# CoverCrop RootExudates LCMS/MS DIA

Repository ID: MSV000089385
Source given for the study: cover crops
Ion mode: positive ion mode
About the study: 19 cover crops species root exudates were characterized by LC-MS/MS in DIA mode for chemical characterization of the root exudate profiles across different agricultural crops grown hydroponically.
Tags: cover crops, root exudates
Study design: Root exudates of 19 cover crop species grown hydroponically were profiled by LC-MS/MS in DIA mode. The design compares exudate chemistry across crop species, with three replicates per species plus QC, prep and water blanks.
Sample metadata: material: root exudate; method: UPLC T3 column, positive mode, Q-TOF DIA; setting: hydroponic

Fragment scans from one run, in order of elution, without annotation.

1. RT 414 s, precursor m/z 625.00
m_z <- c(84.9599, 91.0549, 115.0553, 119.0858, 128.0623, 134.0603, 145.1017, 149.0236, 152.0686, 201.0472, 207.0665, 230.2488, 236.1444, 240.1750, 254.1913, 265.1087, 272.2377, 274.2739, 279.0943, 284.2384, 289.1894, 290.1926, 297.0406, 329.1383, 339.1934, 343.1741, 355.0826, 445.2781, 446.2821, 447.2926, 448.2970, 453.1162, 469.2431, 491.3171, 535.3458, 579.3698)
rel <- c(6, 5, 6, 7, 5, 6, 5, 15, 6, 6, 12, 17, 9, 6, 8, 5, 9, 8, 7, 5, 100, 17, 7, 8, 18, 6, 6, 35, 6, 25, 5, 21, 7, 5, 10, 7)

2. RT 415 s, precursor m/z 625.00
m_z <- c(84.9602, 91.0543, 115.0553, 119.0861, 128.0622, 134.0607, 149.0239, 152.0691, 201.0481, 207.0668, 230.2488, 236.1444, 240.1759, 254.1915, 272.2378, 274.2738, 279.0942, 284.2380, 286.2545, 289.1894, 290.1927, 329.1371, 339.1935, 340.1958, 343.1741, 353.1717, 359.1868, 445.2778, 446.2819, 447.2928, 448.2959, 453.1165, 469.2451, 511.1598, 535.3447, 579.3701)
rel <- c(7, 5, 6, 5, 6, 6, 10, 6, 8, 9, 9, 10, 5, 10, 9, 6, 9, 5, 5, 100, 16, 6, 22, 5, 6, 5, 5, 31, 6, 23, 5, 13, 6, 5, 10, 8)

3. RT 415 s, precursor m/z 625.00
m_z <- c(84.9601, 91.0546, 115.0548, 119.0859, 128.0621, 134.0605, 149.0235, 152.0682, 201.0476, 207.0665, 221.1214, 236.1440, 254.1913, 256.2073, 266.1904, 272.2375, 279.0948, 284.2383, 286.2533, 289.1896, 290.1929, 327.1432, 329.1371, 339.1934, 340.1981, 343.1747, 353.1729, 359.1880, 445.2778, 446.2826, 447.2932, 453.1161, 481.2482, 511.1595, 535.3464, 579.3704)
rel <- c(8, 6, 6, 6, 5, 6, 11, 8, 9, 10, 6, 10, 15, 6, 6, 10, 9, 6, 7, 100, 16, 7, 5, 27, 6, 8, 7, 10, 33, 7, 24, 14, 5, 8, 13, 9)

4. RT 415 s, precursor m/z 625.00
m_z <- c(84.9603, 91.0549, 115.0548, 119.0857, 128.0621, 134.0603, 149.0235, 152.0689, 201.0475, 207.0662, 221.1218, 236.1438, 240.1755, 254.1908, 256.2062, 266.1909, 272.2379, 279.0934, 284.2378, 289.1891, 290.1925, 327.1417, 339.1933, 343.1755, 353.1721, 355.1884, 359.1877, 445.2784, 446.2820, 447.2921, 453.1155, 467.2760, 483.2713, 511.1591, 535.3453, 579.3710)
rel <- c(13, 9, 8, 8, 8, 10, 20, 14, 12, 15, 8, 12, 8, 22, 10, 8, 14, 12, 8, 100, 18, 15, 31, 14, 10, 9, 19, 42, 9, 32, 28, 8, 9, 9, 17, 14)

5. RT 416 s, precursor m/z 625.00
m_z <- c(84.9605, 91.0547, 119.0858, 128.0620, 134.0613, 149.0239, 152.0681, 201.0478, 207.0663, 219.1383, 236.1429, 240.1758, 254.1917, 256.2072, 265.1081, 268.2072, 272.2378, 279.0943, 289.1896, 290.1926, 297.0409, 327.1424, 339.1934, 341.2087, 343.1749, 355.0828, 355.1887, 359.1880, 445.2783, 446.2821, 447.2927, 453.1166, 454.1204, 483.2722, 535.3444, 579.3710)
rel <- c(19, 13, 13, 13, 19, 39, 20, 18, 28, 16, 15, 14, 34, 19, 13, 14, 23, 22, 100, 17, 16, 30, 31, 13, 22, 15, 16, 46, 57, 13, 44, 57, 13, 15, 28, 21)

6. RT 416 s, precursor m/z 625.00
m_z <- c(84.9602, 91.0546, 115.0547, 119.0862, 128.0620, 134.0604, 149.0239, 152.0686, 201.0473, 207.0659, 219.1385, 237.1500, 240.1758, 254.1911, 256.2062, 258.2218, 266.1922, 272.2384, 279.0947, 289.1889, 297.0408, 327.1420, 329.1378, 339.1933, 341.2088, 343.1753, 355.0836, 359.1879, 360.1895, 445.2773, 447.2924, 453.1162, 454.1190, 469.3319, 535.3441, 579.3717)
rel <- c(28, 21, 21, 22, 24, 31, 61, 35, 29, 39, 32, 20, 21, 39, 27, 25, 20, 33, 32, 76, 25, 40, 25, 27, 34, 30, 22, 100, 22, 76, 54, 96, 21, 30, 40, 35)

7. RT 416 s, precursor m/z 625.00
m_z <- c(84.9600, 91.0551, 115.0549, 128.0620, 134.0606, 145.1014, 149.0240, 152.0687, 201.0470, 207.0661, 219.1384, 236.1452, 237.1490, 254.1913, 256.2068, 258.2226, 272.2389, 279.0947, 284.2379, 289.1891, 327.1423, 329.1364, 336.1593, 341.2092, 343.1745, 359.1895, 360.1902, 417.2458, 445.2780, 447.2926, 451.3217, 453.1167, 469.3314, 535.3455, 579.3729, 601.3732)
rel <- c(24, 22, 20, 22, 39, 20, 45, 39, 29, 30, 29, 20, 20, 35, 26, 30, 32, 29, 21, 34, 24, 29, 31, 38, 22, 100, 20, 23, 65, 42, 24, 75, 44, 37, 35, 24)

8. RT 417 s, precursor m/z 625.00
m_z <- c(84.9601, 91.0548, 128.0619, 134.0605, 145.1015, 149.0240, 152.0695, 201.0476, 207.0667, 219.1383, 221.1217, 236.1438, 238.1593, 242.2480, 254.1909, 256.2067, 258.2226, 272.2384, 279.0941, 284.2377, 314.1761, 329.1367, 336.1579, 341.2086, 343.1745, 359.1925, 417.2453, 445.2773, 447.2919, 451.3209, 453.1161, 469.3303, 535.3444, 579.3716, 601.3733, 619.3845)
rel <- c(31, 23, 23, 68, 25, 41, 62, 31, 33, 32, 23, 32, 25, 23, 39, 28, 34, 38, 33, 23, 24, 39, 86, 44, 24, 100, 31, 70, 42, 34, 65, 63, 42, 40, 39, 27)

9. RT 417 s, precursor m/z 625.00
m_z <- c(84.9601, 91.0552, 119.0865, 128.0634, 134.0606, 149.0240, 152.0701, 201.0477, 219.1379, 221.1196, 236.1446, 240.1753, 242.2487, 254.1914, 258.2224, 266.1907, 272.2386, 279.0944, 284.2378, 286.2537, 314.1765, 329.1369, 336.1579, 337.1617, 341.2081, 359.2207, 388.2132, 417.2467, 445.2774, 447.2926, 451.3207, 453.1167, 469.3309, 535.3455, 579.3713, 601.3736)
rel <- c(25, 20, 18, 20, 76, 30, 55, 31, 18, 20, 25, 18, 19, 26, 21, 18, 28, 27, 19, 24, 33, 26, 100, 23, 28, 46, 20, 26, 43, 25, 24, 43, 42, 27, 29, 23)

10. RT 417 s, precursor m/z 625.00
m_z <- c(84.9605, 91.0548, 115.0545, 134.0607, 149.0238, 152.0702, 201.0472, 207.0662, 208.1122, 221.1202, 222.1279, 236.1441, 238.1592, 240.1755, 252.1752, 254.1913, 258.2223, 272.2383, 279.0939, 284.2380, 286.2533, 314.1759, 336.1578, 337.1614, 341.2082, 359.2185, 388.2128, 417.2456, 445.2771, 447.2934, 453.1164, 469.3303, 505.2951, 535.3438, 549.3239, 579.3704)
rel <- c(20, 12, 12, 79, 20, 48, 20, 12, 13, 15, 18, 19, 12, 13, 13, 17, 16, 21, 21, 15, 23, 30, 100, 21, 16, 56, 21, 23, 28, 14, 29, 22, 13, 18, 12, 22)

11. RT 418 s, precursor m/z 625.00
m_z <- c(84.9602, 91.0545, 119.0867, 134.0607, 149.0240, 152.0703, 201.0476, 207.0665, 221.1204, 222.1283, 225.1968, 236.1442, 237.1500, 240.1754, 252.1760, 254.1912, 258.2221, 272.2388, 279.0941, 284.2379, 286.2537, 314.1759, 336.1578, 337.1618, 338.1724, 341.2088, 359.2197, 388.2123, 417.2453, 445.2783, 453.1159, 469.2480, 469.3301, 505.2961, 535.3450, 579.3712)
rel <- c(17, 14, 12, 100, 16, 62, 21, 12, 12, 31, 19, 17, 13, 13, 14, 17, 16, 20, 19, 13, 22, 30, 98, 21, 12, 20, 60, 30, 24, 21, 23, 12, 14, 12, 16, 20)

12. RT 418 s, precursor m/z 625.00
m_z <- c(84.0815, 84.9600, 100.1124, 134.0604, 143.1186, 152.0703, 201.0469, 219.1383, 222.1285, 225.1969, 237.1497, 247.1722, 252.1760, 254.1915, 258.2225, 268.2073, 272.2386, 279.0948, 284.2389, 286.2540, 298.1811, 314.1762, 336.1583, 337.1620, 338.1724, 341.2089, 359.2198, 388.2129, 389.2159, 417.2461, 445.2786, 453.1166, 469.3298, 513.2841, 535.3438, 579.3704)
rel <- c(13, 13, 17, 100, 11, 64, 13, 12, 39, 32, 12, 11, 12, 14, 12, 14, 16, 16, 11, 14, 10, 18, 64, 13, 13, 22, 39, 44, 11, 28, 12, 12, 10, 10, 11, 15)

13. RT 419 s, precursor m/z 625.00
m_z <- c(84.0812, 84.9599, 91.0546, 100.1125, 134.0606, 143.1178, 152.0707, 153.0724, 201.0471, 207.1054, 219.1382, 222.1284, 223.1328, 225.1967, 237.1497, 247.1725, 254.1902, 268.2067, 272.2378, 279.0935, 284.2383, 314.1763, 336.1579, 338.1734, 341.2090, 359.2196, 361.2339, 373.1971, 388.2125, 389.2154, 417.2467, 445.2795, 469.3302, 513.2834, 579.3699, 620.3937)
rel <- c(14, 10, 9, 21, 100, 14, 68, 9, 11, 8, 12, 39, 9, 43, 13, 11, 12, 16, 11, 12, 8, 8, 28, 10, 19, 24, 8, 13, 50, 14, 28, 9, 9, 10, 12, 11)

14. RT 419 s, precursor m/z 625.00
m_z <- c(84.0813, 84.9603, 91.0550, 100.1126, 134.0605, 135.0650, 143.1182, 152.0708, 201.0467, 219.1385, 222.1285, 223.1322, 225.1970, 237.1500, 247.1734, 254.1911, 268.2066, 272.2381, 279.0947, 336.1584, 341.2091, 359.2193, 373.1986, 388.2118, 389.2151, 417.2460, 451.3200, 469.3311, 513.2834, 579.3705, 620.3940, 621.3973)
rel <- c(12, 9, 8, 18, 100, 9, 14, 73, 9, 11, 35, 8, 42, 13, 10, 11, 15, 10, 11, 10, 14, 11, 16, 45, 12, 27, 9, 15, 8, 10, 21, 9)

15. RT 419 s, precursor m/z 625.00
m_z <- c(84.9601, 100.1125, 134.0603, 135.0640, 143.1179, 152.0709, 153.0735, 201.0471, 219.1385, 222.1281, 225.1967, 237.1512, 247.1732, 254.1915, 268.2068, 272.2375, 279.0947, 341.2081, 359.2195, 373.1986, 375.2135, 388.2126, 389.2141, 417.2463, 433.3095, 451.3200, 469.3308, 513.2863, 579.3705, 602.3837, 620.3949, 621.3976)
rel <- c(8, 16, 100, 8, 11, 79, 8, 9, 7, 29, 35, 10, 8, 11, 16, 9, 9, 11, 8, 21, 15, 34, 9, 28, 7, 14, 23, 9, 8, 12, 39, 16)

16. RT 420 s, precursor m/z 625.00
m_z <- c(91.0543, 100.1126, 134.0607, 135.0647, 143.1180, 152.0710, 153.0732, 201.0472, 222.1287, 225.1969, 254.1913, 268.2064, 272.2386, 279.0947, 341.2081, 359.2197, 373.1992, 375.2140, 388.2127, 417.2468, 433.3111, 451.3205, 469.3320, 470.3353, 513.2850, 579.3720, 602.3834, 603.3873, 620.3954, 621.3990)
rel <- c(6, 10, 100, 9, 7, 82, 9, 8, 18, 21, 10, 11, 7, 7, 14, 8, 22, 21, 18, 26, 11, 19, 32, 9, 7, 7, 16, 7, 51, 21)

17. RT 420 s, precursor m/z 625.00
m_z <- c(134.0605, 135.0638, 152.0709, 153.0732, 201.0473, 222.1290, 225.1969, 254.1907, 268.2065, 279.0945, 317.2124, 341.2081, 359.2201, 373.1995, 375.2147, 388.2132, 417.2462, 433.3098, 451.3216, 452.3238, 469.3310, 470.3359, 558.7713, 579.3704, 602.3833, 603.3878, 620.3953, 621.3983)
rel <- c(100, 9, 87, 9, 7, 13, 13, 9, 10, 8, 7, 25, 9, 22, 29, 9, 31, 13, 24, 7, 39, 11, 7, 7, 20, 9, 62, 26)

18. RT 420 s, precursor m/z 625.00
m_z <- c(84.9602, 134.0606, 135.0645, 152.0708, 153.0730, 201.0480, 222.1292, 225.1975, 252.1758, 254.1915, 268.2067, 272.2391, 279.0938, 341.2075, 342.2108, 359.2199, 373.1996, 375.2147, 417.2459, 418.2497, 433.3107, 451.3204, 453.3357, 469.3308, 470.3355, 471.3449, 579.3706, 602.3832, 603.3876, 620.3950, 621.3984)
rel <- c(8, 100, 8, 89, 10, 9, 10, 8, 8, 9, 9, 9, 8, 45, 9, 8, 20, 33, 38, 8, 13, 24, 18, 39, 12, 10, 8, 19, 10, 57, 23)

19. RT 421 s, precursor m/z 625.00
m_z <- c(84.9601, 91.0545, 134.0607, 152.0708, 153.0728, 189.1645, 201.0480, 207.1752, 231.1394, 252.1756, 254.1913, 272.2396, 279.0937, 341.2075, 342.2110, 373.1989, 375.2154, 417.2469, 418.2490, 433.3102, 435.3261, 451.3211, 453.3366, 454.3402, 469.3304, 470.3347, 471.3460, 575.3723, 579.3715, 585.3804, 593.3793, 602.3834, 603.3883, 620.3948, 621.3986)
rel <- c(10, 10, 100, 96, 11, 13, 12, 19, 9, 11, 11, 12, 11, 69, 14, 20, 30, 53, 10, 12, 17, 23, 55, 19, 40, 12, 28, 10, 10, 13, 11, 17, 13, 50, 20)

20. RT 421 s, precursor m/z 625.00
m_z <- c(84.9602, 119.0857, 134.0605, 152.0705, 153.0729, 189.1638, 201.0471, 207.1749, 231.1392, 252.1758, 254.1918, 272.2386, 279.0940, 341.2061, 342.2101, 357.2039, 373.1983, 375.2139, 417.2463, 418.2497, 435.3256, 451.3210, 453.3366, 454.3401, 469.3301, 471.3464, 472.3498, 487.2996, 575.3727, 579.3698, 585.3786, 593.3798, 603.3886, 615.3626, 620.3936, 621.3962)
rel <- c(10, 10, 76, 77, 9, 17, 13, 33, 13, 16, 11, 10, 12, 62, 13, 12, 19, 18, 55, 11, 29, 14, 100, 31, 22, 49, 14, 9, 17, 11, 19, 20, 16, 13, 24, 10)

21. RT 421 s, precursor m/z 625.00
m_z <- c(84.9604, 119.0860, 134.0606, 151.0621, 152.0706, 189.1642, 201.0477, 207.1752, 231.1391, 252.1762, 254.1914, 272.2397, 279.0944, 286.2535, 341.2062, 357.2039, 373.1987, 375.2146, 417.2463, 417.3139, 418.2490, 435.3263, 436.3296, 453.3371, 454.3405, 469.3322, 471.3474, 472.3503, 575.3731, 579.3716, 585.3788, 586.3834, 593.3809, 603.3892, 615.3639, 620.3936)
rel <- c(8, 8, 54, 8, 50, 18, 10, 32, 14, 15, 8, 8, 11, 9, 35, 25, 20, 9, 45, 8, 9, 30, 9, 100, 31, 7, 48, 13, 16, 9, 20, 7, 18, 15, 13, 9)

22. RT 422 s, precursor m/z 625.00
m_z <- c(84.9602, 119.0859, 134.0607, 151.0622, 152.0706, 189.1647, 201.0477, 207.1751, 231.1383, 252.1758, 254.1918, 266.1916, 270.2411, 272.2380, 279.0945, 284.2385, 286.2539, 341.2070, 343.1893, 357.2042, 358.2072, 373.1991, 417.2465, 418.2503, 435.3268, 436.3302, 453.3369, 454.3404, 471.3473, 472.3514, 575.3733, 579.3719, 585.3800, 593.3818, 603.3899, 615.3650)
rel <- c(11, 9, 61, 9, 57, 18, 11, 32, 12, 17, 9, 9, 11, 9, 11, 8, 13, 26, 10, 65, 13, 33, 55, 10, 31, 9, 100, 31, 53, 15, 17, 12, 21, 21, 14, 13)

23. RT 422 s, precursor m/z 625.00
m_z <- c(84.9597, 91.0546, 116.0703, 119.0855, 134.0604, 152.0700, 189.1644, 201.0472, 207.1749, 252.1754, 254.1918, 266.1913, 270.2408, 272.2385, 279.0938, 286.2536, 317.2124, 330.2648, 341.2074, 343.1882, 357.2041, 358.2070, 373.1989, 417.2465, 418.2495, 429.1880, 435.3267, 453.3367, 454.3402, 471.3459, 472.3503, 575.3727, 579.3685, 585.3783, 593.3806, 603.3900)
rel <- c(11, 9, 14, 9, 58, 45, 12, 12, 19, 15, 11, 12, 23, 9, 12, 11, 9, 10, 18, 10, 100, 21, 37, 53, 11, 9, 18, 63, 19, 30, 9, 10, 11, 11, 13, 9)

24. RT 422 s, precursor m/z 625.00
m_z <- c(84.9601, 91.0550, 116.0706, 119.0858, 134.0607, 152.0704, 189.1641, 201.0474, 207.1758, 252.1764, 254.1916, 266.1905, 270.2408, 272.2386, 279.0941, 284.2372, 286.2541, 299.1995, 317.2112, 330.2653, 335.2202, 341.2089, 343.1880, 357.2041, 358.2076, 373.1985, 417.2463, 418.2498, 429.1901, 435.3270, 453.3365, 454.3403, 469.3304, 471.3465, 579.3706, 593.3741)
rel <- c(9, 7, 13, 6, 41, 30, 6, 8, 9, 10, 9, 11, 22, 7, 9, 6, 8, 7, 8, 11, 6, 13, 8, 100, 20, 26, 40, 7, 11, 7, 26, 8, 7, 12, 8, 7)

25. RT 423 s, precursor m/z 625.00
m_z <- c(84.9599, 91.0543, 115.0551, 116.0704, 119.0861, 134.0607, 152.0699, 201.0473, 252.1748, 254.1921, 266.1907, 270.2412, 272.2383, 279.0950, 284.2381, 286.2533, 299.2000, 317.2115, 330.2653, 338.1743, 341.2091, 343.1872, 357.2041, 358.2072, 373.1979, 417.2462, 418.2506, 429.1904, 451.3214, 453.3357, 469.3305, 471.3448, 501.2823, 579.3714, 601.3737, 619.3847)
rel <- c(10, 7, 7, 13, 6, 33, 24, 9, 9, 10, 15, 22, 8, 10, 7, 7, 7, 8, 11, 6, 16, 7, 100, 21, 22, 40, 8, 15, 10, 14, 19, 7, 6, 8, 10, 7)

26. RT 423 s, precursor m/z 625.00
m_z <- c(84.9600, 91.0546, 116.0704, 119.0855, 134.0607, 145.1009, 152.0694, 201.0471, 205.1590, 231.1382, 238.1604, 254.1907, 266.1907, 270.2408, 279.0935, 284.2384, 298.1814, 338.1737, 341.2089, 343.1870, 357.2041, 358.2075, 359.1479, 373.1984, 417.2462, 429.1884, 433.3115, 451.3209, 469.3306, 470.3347, 487.3402, 501.2841, 591.3648, 601.3730, 602.3770, 619.3837)
rel <- c(13, 11, 13, 10, 33, 11, 25, 14, 17, 12, 10, 14, 17, 19, 12, 10, 10, 10, 21, 11, 100, 22, 12, 20, 48, 27, 11, 31, 57, 17, 21, 14, 11, 36, 13, 23)

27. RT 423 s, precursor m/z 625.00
m_z <- c(84.9600, 134.0605, 147.1169, 152.0689, 187.1478, 201.0467, 205.1592, 223.1693, 231.1383, 238.1607, 240.2335, 254.1912, 266.1910, 279.0952, 338.1738, 341.2097, 343.1889, 357.2042, 358.2076, 359.1499, 373.1990, 417.2464, 429.1896, 433.3105, 451.3210, 452.3245, 469.3313, 470.3354, 487.3415, 501.2814, 573.3618, 591.3680, 601.3738, 602.3774, 619.3839, 620.3887)
rel <- c(13, 22, 12, 22, 15, 15, 26, 15, 17, 16, 16, 14, 15, 16, 13, 16, 17, 63, 13, 13, 16, 45, 36, 21, 52, 15, 100, 29, 35, 15, 16, 22, 67, 25, 43, 16)

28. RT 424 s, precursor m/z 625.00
m_z <- c(84.9601, 119.0859, 134.0607, 145.1017, 147.1168, 152.0690, 175.1484, 187.1482, 201.0473, 203.1436, 205.1588, 223.1682, 231.1381, 238.1597, 240.2331, 254.1913, 279.0938, 343.1881, 357.2038, 373.1989, 395.1656, 417.2455, 429.1891, 433.3106, 451.3207, 452.3241, 469.3312, 470.3351, 487.3409, 501.2820, 573.3616, 591.3677, 601.3739, 602.3775, 619.3838, 620.3875)
rel <- c(11, 11, 15, 11, 10, 19, 10, 11, 13, 11, 23, 14, 15, 18, 44, 11, 13, 18, 26, 12, 10, 33, 33, 22, 53, 15, 100, 29, 34, 13, 17, 19, 63, 23, 38, 13)

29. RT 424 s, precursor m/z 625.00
m_z <- c(84.9606, 91.0552, 119.0856, 134.0606, 152.0688, 187.1488, 201.0475, 205.1587, 223.1341, 223.1698, 231.1381, 238.1597, 240.2328, 241.2359, 252.1756, 254.1898, 279.0938, 343.1878, 357.2041, 373.1982, 395.1662, 417.2461, 429.1888, 433.3116, 445.2708, 451.3207, 452.3253, 469.3313, 470.3343, 487.3410, 573.3604, 591.3672, 601.3740, 602.3774, 619.3834, 620.3875)
rel <- c(14, 12, 13, 18, 22, 13, 15, 24, 13, 13, 17, 27, 100, 16, 12, 14, 15, 25, 18, 16, 15, 36, 34, 22, 15, 51, 16, 100, 28, 35, 15, 19, 69, 24, 39, 14)

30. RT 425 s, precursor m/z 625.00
m_z <- c(84.9602, 119.0863, 134.0605, 152.0690, 201.0471, 205.1594, 222.1279, 223.1337, 224.1439, 231.1391, 238.1596, 240.2330, 241.2358, 252.1755, 254.1913, 266.1912, 272.2376, 279.0946, 284.2371, 343.1889, 373.1990, 395.1664, 417.2455, 429.1889, 433.3107, 445.2724, 451.3212, 452.3245, 469.3309, 470.3350, 487.3409, 573.3647, 591.3668, 601.3734, 602.3777, 619.3840)
rel <- c(11, 8, 13, 14, 11, 13, 8, 7, 7, 9, 19, 100, 17, 11, 11, 7, 7, 12, 7, 14, 13, 12, 23, 17, 11, 11, 24, 7, 46, 13, 16, 8, 9, 31, 11, 19)

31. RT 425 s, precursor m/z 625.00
m_z <- c(84.9600, 91.0545, 119.0857, 134.0605, 145.1015, 152.0689, 201.0473, 205.1590, 208.1123, 222.1288, 224.1439, 228.0850, 238.1598, 240.2327, 241.2355, 252.1747, 254.1907, 266.1917, 272.2381, 279.0941, 284.2386, 343.1884, 373.1988, 395.1658, 417.2454, 429.1891, 445.2717, 451.3196, 467.2772, 469.3303, 470.3341, 487.3402, 519.3124, 573.3669, 601.3732, 619.3828)
rel <- c(9, 7, 6, 14, 7, 14, 10, 7, 8, 9, 7, 11, 16, 100, 15, 12, 10, 8, 7, 10, 8, 9, 16, 12, 20, 9, 8, 12, 6, 24, 6, 9, 6, 6, 15, 9)

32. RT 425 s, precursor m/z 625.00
m_z <- c(84.9601, 91.0546, 105.0701, 115.0549, 119.0860, 133.1006, 134.0610, 152.0690, 201.0476, 208.1123, 222.1278, 223.1340, 224.1436, 228.0848, 238.1592, 240.1754, 240.2331, 241.2364, 242.1916, 252.1755, 254.1918, 266.1908, 272.2384, 279.0939, 284.2378, 343.1888, 373.1989, 395.1651, 417.2463, 445.2787, 451.3203, 467.2778, 469.3322, 487.3393, 519.3099, 601.3731)
rel <- c(12, 9, 7, 7, 8, 7, 19, 17, 14, 9, 13, 7, 8, 20, 15, 8, 100, 15, 7, 15, 13, 9, 9, 13, 9, 9, 21, 13, 25, 7, 8, 9, 17, 7, 8, 11)

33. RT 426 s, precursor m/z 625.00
m_z <- c(84.9603, 91.0544, 105.0705, 115.0554, 134.0600, 145.1015, 152.0687, 165.0703, 201.0474, 207.1060, 208.1124, 222.1286, 223.1329, 224.1421, 228.0849, 238.1590, 240.1755, 240.2327, 241.2364, 252.1755, 254.1912, 266.1905, 270.2220, 272.2383, 279.0934, 284.2377, 317.1758, 343.1890, 373.1987, 395.1558, 417.2459, 469.3289, 508.2880, 513.2802, 519.3145, 601.3743)
rel <- c(18, 17, 11, 11, 28, 12, 28, 12, 23, 11, 17, 38, 15, 11, 34, 18, 14, 100, 17, 24, 21, 14, 12, 15, 20, 15, 18, 16, 33, 13, 37, 18, 12, 12, 13, 11)

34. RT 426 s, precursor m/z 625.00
m_z <- c(84.9603, 91.0546, 105.0697, 115.0544, 119.0858, 134.0604, 151.0621, 152.0683, 165.0691, 201.0467, 207.1040, 208.1116, 222.1282, 223.1319, 228.0846, 238.1600, 240.1751, 240.2325, 252.1757, 254.1909, 266.1912, 270.2209, 272.2387, 279.0940, 284.2382, 286.2534, 317.1763, 343.1888, 373.1985, 417.2452, 469.3312, 508.2880, 513.2791, 517.2807, 519.3121, 529.2648)
rel <- c(32, 41, 20, 19, 17, 43, 19, 42, 17, 29, 26, 35, 100, 27, 47, 22, 19, 75, 34, 32, 23, 20, 21, 29, 23, 19, 43, 32, 40, 46, 23, 22, 21, 18, 16, 16)

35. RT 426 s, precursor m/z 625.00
m_z <- c(84.9600, 91.0546, 105.0701, 119.0862, 134.0609, 151.0614, 152.0690, 165.0705, 197.0992, 201.0472, 207.1050, 208.1119, 222.1282, 223.1325, 228.0847, 236.1444, 238.1596, 240.1758, 240.2330, 252.1774, 254.1911, 266.1913, 270.2225, 272.2381, 279.0939, 284.2379, 286.2531, 297.1472, 317.1779, 343.1884, 373.1994, 417.2458, 469.3292, 508.2881, 513.2806, 519.3097)
rel <- c(19, 39, 14, 13, 25, 14, 30, 16, 11, 19, 23, 25, 100, 24, 21, 11, 15, 16, 22, 20, 19, 13, 12, 14, 19, 12, 14, 19, 35, 25, 18, 23, 11, 13, 12, 13)

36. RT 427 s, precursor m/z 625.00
m_z <- c(84.9602, 91.0547, 105.0703, 134.0608, 151.0630, 152.0683, 165.0706, 197.1012, 201.0472, 206.0973, 207.1051, 208.1118, 221.1203, 222.1283, 223.1319, 228.0859, 236.1439, 238.1595, 240.1755, 252.1763, 254.1915, 266.1912, 272.2378, 279.0939, 284.2378, 286.2531, 297.1468, 309.1312, 317.1788, 343.1880, 395.1487, 411.1621, 417.2464, 429.1898, 513.2789, 519.3142)
rel <- c(14, 34, 10, 17, 13, 22, 14, 9, 15, 9, 20, 18, 9, 100, 25, 11, 11, 12, 13, 10, 14, 10, 9, 17, 9, 13, 22, 11, 28, 20, 9, 13, 13, 11, 9, 10)

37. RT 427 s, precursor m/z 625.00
m_z <- c(84.9601, 91.0546, 105.0703, 115.0546, 119.0862, 134.0603, 151.0636, 152.0690, 165.0707, 201.0472, 206.0973, 207.1046, 208.1119, 221.1209, 222.1284, 223.1316, 236.1437, 237.1515, 238.1593, 240.1753, 252.1761, 254.1905, 258.2216, 279.0943, 286.2532, 297.1468, 309.1316, 317.1801, 343.1887, 395.1487, 411.1632, 417.2455, 429.1891, 519.3134, 583.2748, 623.3951)
rel <- c(12, 29, 8, 8, 8, 13, 7, 19, 12, 12, 7, 20, 15, 11, 100, 20, 14, 8, 10, 14, 8, 10, 10, 13, 13, 22, 8, 19, 15, 10, 16, 9, 14, 9, 8, 7)

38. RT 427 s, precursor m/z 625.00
m_z <- c(84.9598, 91.0547, 105.0701, 119.0860, 134.0602, 151.0632, 152.0689, 165.0709, 201.0468, 207.1041, 208.1113, 221.1208, 222.1280, 223.1322, 236.1440, 238.1579, 240.1750, 254.1915, 258.2226, 270.2215, 272.2375, 279.0942, 284.2383, 286.2536, 297.1471, 309.1319, 317.1801, 343.1879, 395.1470, 411.1629, 429.1889, 513.2811, 515.3328, 519.3120, 583.2736, 623.3966)
rel <- c(12, 26, 8, 9, 12, 8, 17, 11, 12, 20, 13, 14, 100, 20, 18, 9, 22, 10, 14, 8, 7, 12, 8, 14, 21, 7, 13, 12, 11, 21, 17, 8, 8, 11, 7, 8)

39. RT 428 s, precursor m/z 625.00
m_z <- c(84.9603, 91.0548, 105.0702, 119.0858, 128.0621, 134.0607, 145.1017, 149.0243, 152.0687, 165.0709, 201.0470, 207.0660, 207.1051, 208.1115, 221.1205, 222.1281, 223.1327, 236.1444, 238.1591, 240.1752, 241.1790, 254.1906, 258.2222, 270.2221, 279.0944, 286.2541, 297.1474, 343.1885, 345.1908, 361.1980, 395.1488, 411.1622, 429.1893, 451.0997, 515.3331, 519.3115)
rel <- c(15, 22, 10, 10, 8, 15, 9, 11, 17, 12, 13, 9, 19, 13, 15, 100, 20, 20, 9, 45, 10, 11, 17, 8, 13, 16, 19, 9, 10, 8, 22, 23, 19, 12, 10, 12)

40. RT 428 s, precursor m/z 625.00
m_z <- c(84.9600, 91.0545, 105.0699, 115.0548, 119.0851, 128.0619, 134.0604, 145.1021, 149.0239, 152.0685, 201.0473, 207.0656, 207.1038, 208.1116, 221.1202, 222.1279, 223.1316, 236.1429, 240.1749, 241.1778, 254.1910, 258.2217, 270.2224, 279.0938, 284.2383, 286.2535, 297.1482, 311.1470, 345.1902, 395.1488, 411.1631, 429.1894, 438.2252, 451.0983, 515.3314, 519.3107)
rel <- c(20, 24, 14, 13, 17, 12, 20, 13, 16, 24, 21, 13, 20, 15, 19, 100, 19, 26, 95, 19, 15, 22, 13, 23, 12, 20, 13, 15, 13, 45, 31, 19, 14, 17, 18, 16)
